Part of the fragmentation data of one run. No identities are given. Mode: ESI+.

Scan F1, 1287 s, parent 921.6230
MZ:
205.0789 299.2014 317.2119 443.3142 444.3141 445.3319 461.3236 462.3245 463.3301
Int.:
4 5 12 91 28 5 100 26 6

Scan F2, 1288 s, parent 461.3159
MZ:
127.1111 161.0933 191.0691 205.0855 206.0891 219.1012 229.1562 243.1738 299.2006 317.2089
Int.:
11 4 12 100 13 11 5 5 11 15

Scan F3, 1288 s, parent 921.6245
MZ:
205.0878 299.2011 317.2089 443.3145 444.3163 445.3234 461.3229 462.3276
Int.:
4 4 11 91 24 5 100 27

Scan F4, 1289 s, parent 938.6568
MZ:
317.2112 443.3133 444.3164 461.3248 462.3300 463.3417 478.3513
Int.:
5 50 15 100 36 7 6

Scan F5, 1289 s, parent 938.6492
MZ:
443.3177 444.3159 461.3213 462.3291 463.3175 478.3520
Int.:
33 15 100 32 5 6

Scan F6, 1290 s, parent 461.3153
MZ:
127.1110 161.0961 191.0702 205.0851 206.0881 219.0995 243.1706 299.1995 317.2097
Int.:
12 5 11 100 12 10 5 11 15

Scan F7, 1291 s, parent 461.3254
MZ:
127.1117 161.0969 191.0688 205.0851 206.0887 219.1008 229.1535 243.1756 257.1895 299.1997 317.2099
Int.:
10 6 13 100 13 11 7 5 4 11 13

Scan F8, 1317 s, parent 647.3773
MZ:
205.0805 227.1796 267.1663 269.1901 270.1892 271.2028 285.1812 299.1995 299.2519 300.3109 313.1867 629.3735 629.4358 630.4347
Int.:
12 6 8 100 20 9 8 15 8 7 9 16 10 8

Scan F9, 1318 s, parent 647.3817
MZ:
205.0907 227.1847 267.1750 269.1885 269.2893 270.1966 285.1868 286.1836 299.1942 313.1989 317.2099 611.3700 629.3746
Int.:
8 4 4 100 5 19 8 5 14 4 6 6 6

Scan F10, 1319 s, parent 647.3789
MZ:
205.0873 227.1677 243.1740 267.1693 269.1895 270.1929 285.1825 299.1978 300.2027 313.1782 331.1876 611.3726 629.3769 630.3793
Int.:
7 4 5 4 100 20 9 15 6 9 6 5 11 5

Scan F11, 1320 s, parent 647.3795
MZ:
205.0858 267.1715 269.1883 270.1916 285.1853 299.1975 317.2093 331.1885 629.3880
Int.:
10 5 100 16 8 19 4 5 9

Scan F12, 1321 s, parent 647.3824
MZ:
205.0839 269.1894 270.1930 285.1829 299.1995 300.1977 313.1801 331.1917 629.3790
Int.:
7 100 13 10 14 4 6 4 8

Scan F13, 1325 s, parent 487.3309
MZ:
135.1196 187.0750 191.0711 205.0856 206.0819 215.1325 219.1005 229.1603 243.1690 257.1867 271.2030 299.1985 300.2017 339.1957
Int.:
11 27 12 85 13 10 10 19 10 24 12 100 21 12

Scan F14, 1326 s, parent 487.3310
MZ:
187.0750 188.0794 191.0698 205.0853 229.1577 243.1723 257.2104 271.1990 299.1984 300.2037 317.2105 339.1949 451.3127 469.3239
Int.:
39 14 13 70 26 15 12 20 100 19 13 17 17 11

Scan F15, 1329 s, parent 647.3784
MZ:
205.0860 227.1822 267.1733 269.1881 270.1923 285.1859 299.1965 313.1726 629.3731 630.3822
Int.:
10 4 7 100 19 8 18 9 6 5

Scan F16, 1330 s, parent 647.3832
MZ:
205.0862 267.1727 269.1882 270.1923 285.1856 299.1966 313.1764 331.1917 629.3794 630.3899
Int.:
11 6 100 22 7 14 6 5 10 4

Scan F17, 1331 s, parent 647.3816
MZ:
205.0850 229.1565 269.1901 270.1913 285.1826 299.1993 313.1745 611.3620 629.3906 630.3885
Int.:
6 4 100 16 10 15 5 4 8 5

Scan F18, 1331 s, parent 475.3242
MZ:
101.0735 141.1221 142.1479 161.1022 177.0568 191.0709 205.0845 206.0903 219.1046 229.1512 273.2145 299.1981 317.2050 318.2022
Int.:
8 9 7 7 7 19 100 14 14 8 6 11 15 8

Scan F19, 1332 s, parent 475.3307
MZ:
123.1157 141.1238 191.0695 205.0849 206.0851 219.1001 257.1844 261.1836 299.1947 317.2133
Int.:
5 8 6 100 10 16 5 4 8 12

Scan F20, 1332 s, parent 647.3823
MZ:
205.0855 227.1724 267.1736 269.1888 270.1953 285.1885 299.1984 313.1846 331.1847 629.3802 630.3619
Int.:
8 4 5 100 23 9 15 5 6 9 4

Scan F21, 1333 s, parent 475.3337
MZ:
141.1266 161.0942 191.0674 205.0853 206.0869 219.0997 229.1558 243.1663 271.2064 273.2234 299.1943 317.2091
Int.:
13 4 14 100 13 10 5 7 5 4 9 23

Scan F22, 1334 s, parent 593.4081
MZ:
161.0960 189.0947 205.0863 206.0835 219.0965 257.1925 277.2139 299.2541 317.2115 557.4023 558.3928 575.4029 576.4196 577.4007
Int.:
17 15 86 18 14 18 19 14 16 27 20 100 40 17

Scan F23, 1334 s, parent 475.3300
MZ:
71.0824 123.1137 141.1271 191.0717 205.0850 206.0871 219.1055 229.1526 243.1691 257.1875 299.1946 317.2109
Int.:
6 4 9 10 100 14 13 6 6 4 11 20

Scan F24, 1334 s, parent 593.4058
MZ:
161.0940 161.1309 189.0911 205.0847 206.0869 257.1828 259.2060 277.2183 299.1957 557.3938 558.3915 575.4111 576.4169 591.2559
Int.:
11 9 17 76 12 20 17 17 15 32 14 100 40 18

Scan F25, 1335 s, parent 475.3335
MZ:
141.1257 191.0701 205.0849 206.0885 219.0998 229.1521 243.1670 257.1912 299.1983 317.2085 318.2149
Int.:
13 13 100 14 13 7 7 6 15 21 5

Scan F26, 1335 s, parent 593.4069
MZ:
133.1013 161.0930 189.0898 205.0849 257.1857 259.2075 277.2100 299.1972 557.3951 558.3983 575.4160 576.4091 577.4028 591.2484
Int.:
8 12 16 74 17 13 11 16 32 16 100 41 16 15

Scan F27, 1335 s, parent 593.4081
MZ:
161.0961 189.1141 205.0861 241.1906 257.1895 259.2011 277.2152 299.2051 317.2128 557.3892 558.3948 575.4053 576.4107 591.2575
Int.:
14 8 55 10 13 19 16 14 13 28 9 100 40 20

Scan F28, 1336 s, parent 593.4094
MZ:
189.0899 205.0851 219.1005 257.1858 259.2054 277.2140 299.2008 317.2133 557.3968 558.4238 575.4105 576.4056 577.4226 591.2577
Int.:
11 65 11 13 12 11 11 9 24 12 100 45 8 24

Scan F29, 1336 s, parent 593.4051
MZ:
189.0930 205.0842 219.1010 257.1909 259.2025 277.2112 299.2003 317.2079 557.3952 558.4072 575.4056 576.4066 577.4146 591.2580
Int.:
15 96 12 20 24 24 15 14 31 19 100 48 14 30

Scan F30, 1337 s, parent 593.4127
MZ:
147.1108 189.0904 191.0683 205.0880 206.0861 257.1951 259.2030 277.2127 317.2138 557.4053 558.3893 575.4064 576.4103 591.2573
Int.:
19 12 11 62 9 18 22 23 17 41 12 100 57 37

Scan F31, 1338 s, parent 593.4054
MZ:
119.0814 161.0978 189.0919 191.0714 205.0835 259.2051 277.2155 299.1971 557.3972 558.3963 575.4106 576.4185 577.4150 591.2450
Int.:
11 19 14 12 61 12 15 17 24 14 100 53 10 17

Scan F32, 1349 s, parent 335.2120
MZ:
107.0516 129.0712 133.0643 147.0788 161.0957 162.0957 187.0765 188.0793 191.0675 205.0852 206.0901 206.1301 219.0992 220.1055
Int.:
8 7 8 13 56 7 17 7 32 100 7 8 14 7

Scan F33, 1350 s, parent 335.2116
MZ:
71.0847 147.0770 161.0966 165.0581 175.1119 177.0528 187.0722 191.0680 205.0856 206.0862 219.1006 233.1102
Int.:
5 13 25 6 4 9 18 20 100 11 8 4

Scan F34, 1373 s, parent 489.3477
MZ:
71.0914 155.1400 189.0911 190.0832 191.0775 205.0875 206.0910 219.1053 243.1747 257.1870 272.2099 299.2085 317.2193 318.2194
Int.:
7 12 7 7 23 100 15 16 9 16 7 23 13 10

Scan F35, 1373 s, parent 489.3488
MZ:
155.1413 191.0717 205.0843 206.0888 219.0986 229.1538 243.1754 257.1822 299.1993 317.2104
Int.:
11 12 100 10 12 7 5 5 11 17

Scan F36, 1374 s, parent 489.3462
MZ:
81.0702 85.0979 155.1413 161.0964 191.0679 205.0846 206.0893 219.1043 243.1711 257.1881 299.1999 317.2097 318.2204
Int.:
5 4 15 5 13 100 16 10 7 6 14 22 4

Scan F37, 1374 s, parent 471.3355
MZ:
81.0692 95.0839 155.1430 161.0935 175.1098 191.0671 192.0784 205.0868 206.0912 219.0982 229.1621 257.1838 299.1964 300.2087
Int.:
8 5 15 5 6 16 5 100 11 10 7 10 12 8

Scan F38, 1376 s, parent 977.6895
MZ:
299.1972 317.2129 471.3446 472.3485 473.3373 489.3588 490.3651 491.3624
Int.:
8 17 76 24 8 100 28 4

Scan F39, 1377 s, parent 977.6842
MZ:
299.2069 317.2194 318.2244 471.3451 472.3530 489.3547 489.5320 490.3574
Int.:
5 7 4 81 28 100 4 30

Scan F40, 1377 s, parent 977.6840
MZ:
299.1943 317.2112 471.3435 472.3518 489.3554 490.3556
Int.:
4 12 87 27 100 27

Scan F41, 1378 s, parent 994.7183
MZ:
317.2101 471.3450 472.3480 473.3397 489.3528 490.3572 491.3655 507.3898
Int.:
8 40 18 6 100 25 6 7

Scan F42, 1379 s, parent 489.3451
MZ:
155.1432 161.0951 191.0688 205.0854 206.0912 219.1007 243.1725 299.1981 317.2116
Int.:
8 5 11 100 13 10 5 13 20

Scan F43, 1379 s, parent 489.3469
MZ:
155.1428 161.0961 191.0696 205.0855 206.0887 219.1028 243.1745 257.1900 299.2003 317.2126
Int.:
11 4 11 100 10 10 5 4 13 16

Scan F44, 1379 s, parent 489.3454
MZ:
155.1435 191.0701 205.0856 206.0889 219.1014 229.1589 243.1722 299.2007 317.2113 318.2152
Int.:
8 13 100 13 10 4 5 11 17 4

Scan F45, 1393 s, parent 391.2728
MZ:
85.1005 177.0541 178.0550 195.0647 376.2587 377.2596
Int.:
6 49 7 5 100 13

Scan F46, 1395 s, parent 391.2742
MZ:
177.0551 178.0572 195.0654 376.2575 377.2559
Int.:
39 8 7 100 11

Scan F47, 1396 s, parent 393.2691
MZ:
177.0508 292.2063 293.1915 376.2585 377.2634 378.2622
Int.:
11 4 4 100 23 6

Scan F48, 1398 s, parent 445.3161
MZ:
127.1118 131.0791 145.1017 159.1173 161.0606 175.0789 185.0891 189.0912 190.0932 203.0992 283.2011 301.2200 301.2797 302.2167
Int.:
10 6 8 7 11 10 8 100 11 12 7 19 7 8

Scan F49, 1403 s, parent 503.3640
MZ:
81.0674 95.0856 151.1440 161.1038 162.0933 191.0698 205.0846 206.0874 219.1027 229.1545 243.1705 257.1838 299.1956 317.2085
Int.:
7 8 8 7 7 13 100 14 15 13 9 7 11 26

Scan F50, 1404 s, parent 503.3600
MZ:
95.0860 151.1491 161.0926 169.1552 191.0716 205.0842 206.0889 219.0993 229.1328 243.1695 257.1819 299.2021 317.2146 318.2181
Int.:
15 8 8 6 16 100 17 14 7 6 7 11 33 8

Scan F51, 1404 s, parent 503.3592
MZ:
95.0850 111.1199 161.0994 169.1532 191.0710 192.0851 205.0836 205.1501 206.0923 219.0941 257.1960 299.1920 300.1990 317.2035
Int.:
10 5 10 5 14 6 100 6 14 11 5 11 7 22

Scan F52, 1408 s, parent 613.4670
MZ:
107.0898 109.1010 159.1137 177.1591 259.2084 261.2125 313.2761 333.2529 335.2613 336.2686 337.2720 595.4628 596.4865 613.4749
Int.:
6 7 5 9 6 8 5 9 15 13 9 11 8 100

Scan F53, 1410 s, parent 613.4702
MZ:
109.1005 135.1152 149.1283 151.1474 259.1992 261.2240 333.2432 335.2517 336.2580 337.2700 531.4327 595.4730 596.4537 613.4792
Int.:
11 7 6 6 13 12 7 20 6 17 6 11 8 100

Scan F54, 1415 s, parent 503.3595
MZ:
105.0708 162.1746 169.1527 191.0688 203.1801 205.0851 206.0874 219.0937 229.1864 243.1749 271.2092 299.2031 301.0773 317.2054
Int.:
7 7 15 10 23 100 10 7 8 7 11 14 9 17

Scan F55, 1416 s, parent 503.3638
MZ:
95.0844 161.1326 169.1577 203.1820 205.0842 206.0908 219.1034 219.1635 229.1568 243.1729 299.2020 301.0657 317.2079 318.2135
Int.:
6 6 6 16 100 13 12 7 7 6 12 7 19 6

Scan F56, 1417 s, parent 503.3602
MZ:
85.1030 133.1019 161.1349 169.1587 191.0725 203.1812 205.0847 206.0905 219.1013 229.1582 243.1736 299.1990 317.2113 318.2083
Int.:
5 6 7 6 13 24 100 15 14 8 9 15 25 9

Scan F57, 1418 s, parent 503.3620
MZ:
95.0880 169.1547 187.0656 191.0711 203.1778 205.0855 206.0854 215.1350 219.1019 243.1659 257.1933 299.2002 317.2094 318.2322
Int.:
7 9 11 13 33 100 25 9 11 16 12 29 28 13

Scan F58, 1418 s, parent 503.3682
MZ:
109.1032 161.0967 169.1571 191.0674 192.0715 203.1770 205.0845 206.0887 219.1015 229.1639 233.1149 243.1744 299.1955 317.2145
Int.:
6 5 6 16 5 18 100 16 4 5 5 7 21 20

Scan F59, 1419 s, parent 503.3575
MZ:
109.0994 161.0947 169.1598 191.0720 201.0829 201.1176 203.1818 205.0853 206.0871 219.1032 229.1200 243.1682 299.1951 317.2125
Int.:
6 5 13 14 6 6 20 100 10 14 5 7 13 21

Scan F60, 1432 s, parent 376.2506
MZ:
137.1304 209.1257 292.2047 293.1833 302.1878
Int.:
31 60 76 100 96

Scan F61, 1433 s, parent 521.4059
MZ:
193.1192 194.1197 315.0828 316.0881 351.2899 352.2893
Int.:
100 10 11 6 34 11

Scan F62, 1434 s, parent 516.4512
MZ:
71.0473 93.0675 135.1150 153.1274 154.1305 155.1240 315.0856
Int.:
5 7 5 100 12 4 7

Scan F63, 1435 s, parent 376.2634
MZ:
275.1750 292.2085 293.1988 302.1840
Int.:
32 39 61 100

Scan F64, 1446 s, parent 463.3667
MZ:
107.0476 108.0511 121.0943 131.0488 135.0800 136.0838
Int.:
43 7 5 6 100 13

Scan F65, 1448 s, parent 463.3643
MZ:
107.0482 108.0512 123.1185 125.0930 135.0792 136.0809 293.2789
Int.:
50 5 5 6 100 14 5

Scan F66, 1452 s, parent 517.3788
MZ:
95.0846 161.0963 183.1761 191.0665 192.0780 205.0845 206.0876 219.1005 220.0990 243.1729 299.1886 315.0791 317.2053 318.2493
Int.:
9 8 15 10 6 100 16 13 9 10 13 19 33 8

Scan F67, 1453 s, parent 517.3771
MZ:
81.0710 183.1709 191.0688 205.0856 206.0892 219.0996 229.1537 243.1755 257.1921 271.2022 299.1996 315.0892 317.2078 318.2143
Int.:
6 12 14 100 15 11 8 9 5 5 14 10 32 6

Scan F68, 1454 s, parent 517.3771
MZ:
161.0933 183.1703 191.0686 201.1293 205.0852 206.0892 219.1014 229.1562 243.1727 299.2039 300.1991 315.0843 317.2084 318.2184
Int.:
6 13 13 5 100 11 11 8 6 16 4 6 30 6

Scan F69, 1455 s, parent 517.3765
MZ:
161.0949 183.1716 191.0687 205.0842 206.0894 219.1015 229.1577 243.1720 257.1902 261.1509 299.2025 300.2045 315.0918 317.2115
Int.:
5 7 9 100 11 9 7 6 5 6 13 5 5 26

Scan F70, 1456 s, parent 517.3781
MZ:
71.0852 183.1732 191.0684 205.0854 206.0877 219.1008 229.1528 299.2029 315.0867 317.2086 318.2172
Int.:
4 9 11 100 11 11 4 12 5 25 8

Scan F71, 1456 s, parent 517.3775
MZ:
183.1719 191.0674 205.0859 206.0890 219.1005 229.1571 243.1778 299.2052 317.2117 318.2170
Int.:
9 16 100 10 11 7 6 12 21 6

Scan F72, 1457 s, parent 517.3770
MZ:
161.0942 183.1711 191.0691 205.0843 206.0885 219.1009 243.1672 257.1865 299.1992 315.0782 317.2090 318.2105
Int.:
6 6 14 100 16 9 5 9 16 5 21 6

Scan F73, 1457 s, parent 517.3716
MZ:
183.1746 191.0674 205.0865 206.0895 219.1027 229.1604 243.1444 243.1727 257.1838 271.2106 299.1982 317.2093 318.2142
Int.:
7 10 100 11 16 7 6 7 5 5 13 15 7

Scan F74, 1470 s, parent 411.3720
MZ:
69.0700 71.0848 83.0844 84.0897 85.1020 95.0849 97.1020 111.1146 135.1143 139.1088 153.1283 191.1779 275.2800 293.2902
Int.:
17 29 100 14 15 13 16 11 17 16 17 14 11 13

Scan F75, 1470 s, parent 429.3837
MZ:
71.0849 83.0858 95.0855 97.0651 97.1014 111.0797 121.1002 125.0937 125.1347 135.1168 139.1092 167.1457 275.2691 293.2776
Int.:
22 100 12 12 18 13 11 12 14 15 11 12 18 19

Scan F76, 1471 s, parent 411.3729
MZ:
71.0848 81.0695 83.0851 84.0896 85.0999 97.0998 111.1150 135.1157 139.1087 149.1301 153.1257 167.1423 275.2762 293.2890
Int.:
11 10 100 10 18 14 13 9 10 10 11 8 11 12

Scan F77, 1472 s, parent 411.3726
MZ:
71.0852 83.0856 84.0911 95.0860 97.0618 97.1013 109.0989 111.1183 121.1015 135.1149 139.1138 153.1286 181.1600 275.2687
Int.:
15 100 11 8 8 10 11 8 15 15 9 8 8 10

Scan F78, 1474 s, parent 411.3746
MZ:
71.0853 83.0856 84.0886 93.0706 97.0634 97.1039 111.0794 121.1038 139.1152 163.1485 177.1635 181.1549 275.2745 293.2824
Int.:
12 100 8 7 8 9 9 6 5 13 7 7 9 9

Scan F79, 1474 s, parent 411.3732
MZ:
69.0707 83.0836 84.0878 85.1004 95.0849 97.0638 97.1002 109.1017 135.1150 167.1411 177.1597 181.1641 275.2726 293.2948
Int.:
7 100 6 7 6 12 21 8 7 8 7 6 10 10

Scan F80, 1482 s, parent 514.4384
MZ:
81.0657 85.0617 109.1004 133.0996 151.1112 152.1122 169.1203 170.1222 187.1326 188.1326 275.2667 293.2784 294.2839 480.4060
Int.:
7 11 15 25 75 9 60 9 100 10 12 40 8 8

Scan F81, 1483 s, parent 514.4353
MZ:
69.0696 85.0638 109.0993 121.0956 133.0992 151.1110 152.1153 169.1207 170.1252 187.1322 188.1368 275.2689 293.2775 294.2912
Int.:
7 12 19 7 34 70 8 41 8 100 8 9 25 7

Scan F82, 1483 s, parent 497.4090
MZ:
81.0715 85.0653 107.0813 109.1029 121.0982 133.0987 135.1142 151.1115 152.1161 169.1226 187.1310 275.2757 293.2828 294.2881
Int.:
9 22 9 22 10 60 10 68 9 57 100 13 31 10

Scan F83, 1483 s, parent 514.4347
MZ:
85.0641 107.0836 109.1017 133.1008 151.1118 152.1134 169.1217 170.1291 187.1316 188.1368 275.2711 293.2845 294.2910 479.4031
Int.:
12 9 15 41 83 8 75 7 100 17 10 34 8 7

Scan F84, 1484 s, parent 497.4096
MZ:
85.0658 93.0674 95.0881 107.0877 109.1011 121.0992 123.1149 133.1001 134.0993 151.1120 169.1219 187.1319 275.2699 293.2830
Int.:
27 10 10 19 34 12 14 58 11 95 88 100 17 26

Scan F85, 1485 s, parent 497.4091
MZ:
81.0689 85.0631 105.0687 107.0865 109.1000 133.1010 135.1141 151.1112 152.1139 169.1193 187.1316 188.1374 275.2737 293.2847
Int.:
21 36 11 14 38 88 11 100 24 79 94 14 32 41

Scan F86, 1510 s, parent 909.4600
MZ:
876.3406
Int.:
100

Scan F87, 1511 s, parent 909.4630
MZ:
878.4536 909.4722
Int.:
3 100

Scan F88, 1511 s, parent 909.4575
MZ:
909.4763 909.8210
Int.:
100 4

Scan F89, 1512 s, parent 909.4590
MZ:
909.4795
Int.:
100

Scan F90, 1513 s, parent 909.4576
MZ:
193.1422 645.5239 852.6359 909.4712
Int.:
4 5 4 100

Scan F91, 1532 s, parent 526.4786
MZ:
91.0503 95.0840 97.1002 107.0847 109.1011 123.1159 125.1340 133.0998 151.1107 152.1109 169.1212 187.1332 323.3295 509.4590
Int.:
9 13 13 11 31 15 10 60 100 19 52 59 18 12

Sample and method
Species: Eremophila subfloccosa
Acquired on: micrOTOF-Q II
Preparation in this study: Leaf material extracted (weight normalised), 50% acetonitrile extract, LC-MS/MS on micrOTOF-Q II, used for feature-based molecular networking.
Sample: phylogenetic clade: h14; material: leaf extract; setting: eremean
Project: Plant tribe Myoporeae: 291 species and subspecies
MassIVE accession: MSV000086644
